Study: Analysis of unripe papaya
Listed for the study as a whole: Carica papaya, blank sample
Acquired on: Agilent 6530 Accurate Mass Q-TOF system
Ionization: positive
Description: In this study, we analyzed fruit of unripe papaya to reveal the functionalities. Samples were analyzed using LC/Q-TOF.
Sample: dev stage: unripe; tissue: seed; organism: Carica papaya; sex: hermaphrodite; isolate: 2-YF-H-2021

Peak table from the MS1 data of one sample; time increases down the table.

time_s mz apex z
193 128.025 1.3e3 -
194 151.094 2.6e3 -
194 180.085 2.0e3 -
194 134.105 2.1e3 -
195 182.028 2.6e3 -
195 200.074 1.5e3 -
195 213.978 1.5e3 -
195 156.979 1.2e3 -
196 203.136 2.5e3 -
196 151.091 1.8e3 -
196 130.048 2.4e3 -
197 130.081 1.4e3 -
197 168.051 2.4e3 -
197 295.153 1.3e3 -
197 189.121 1.8e3 -
199 140.952 1.3e3 -
199 229.158 2.2e3 -
200 348.126 1.4e3 -
200 161.973 1.2e3 -
201 168.049 3.0e3 -
201 122.963 2.7e3 -
201 202.999 1.9e3 -
201 157.999 1.8e3 -
202 145.045 1.2e3 -
203 152.035 1.4e3 -
205 261.142 1.6e3 -
205 182.977 1.5e3 -
205 153.948 1.2e3 -
206 129.020 1.3e3 -
207 153.948 1.3e3 -
207 128.952 1.4e3 -
207 182.972 1.3e3 -
207 304.138 2.1e3 -
208 130.965 1.6e3 -
208 157.998 1.5e3 -
209 146.079 2.7e3 -
209 128.069 1.4e3 -
210 203.001 1.5e3 -
210 282.116 1.2e3 -
210 215.136 1.5e3 -
210 223.987 1.3e3 -
211 282.119 1.8e3 -
211 125.985 3.4e3 -
213 309.094 2.8e3 -
213 355.085 2.0e3 -
213 158.002 1.8e3 -
213 129.022 1.2e3 -
213 269.099 1.4e3 -
214 146.038 1.3e3 -
214 282.119 1.9e3 -
215 282.115 1.4e3 -
215 163.033 1.8e3 -
215 151.948 1.9e3 -
216 128.950 1.3e3 -
216 203.137 1.7e3 -
217 175.974 1.2e3 -
218 182.979 1.5e3 -
220 153.031 1.3e3 -
220 202.998 1.5e3 -
220 189.122 1.5e3 -
220 153.949 1.4e3 -
220 128.953 1.4e3 -
222 158.000 1.8e3 -
223 151.948 1.8e3 -
223 140.955 1.6e3 -
224 223.987 1.4e3 -
224 168.049 3.1e3 -
224 152.034 1.3e3 -
225 203.000 1.3e3 -
225 130.965 1.8e3 -
225 169.050 1.3e3 -
226 151.951 1.4e3 -
227 151.948 1.8e3 -
228 147.075 1.4e3 -
229 169.049 1.3e3 -
229 128.950 1.4e3 -
230 182.977 1.7e3 -
231 140.955 1.3e3 -
231 252.120 2.1e3 -
232 153.949 1.4e3 -
233 158.001 2.0e3 -
233 152.036 1.4e3 -
234 84.044 2.2e3 -
234 223.987 1.6e3 -
235 202.997 1.2e3 -
235 129.020 1.4e3 -
236 139.964 1.2e3 -
236 128.025 1.3e3 -
242 152.034 1.3e3 -
244 182.978 1.6e3 -
244 153.948 1.4e3 -
245 270.135 3.4e3 -
245 128.952 1.4e3 -
245 142.959 1.3e3 -
247 129.021 1.2e3 -
247 143.000 2.4e3 -
248 158.003 2.0e3 -
248 270.137 2.8e3 -
248 153.034 1.3e3 -
249 152.036 1.4e3 -
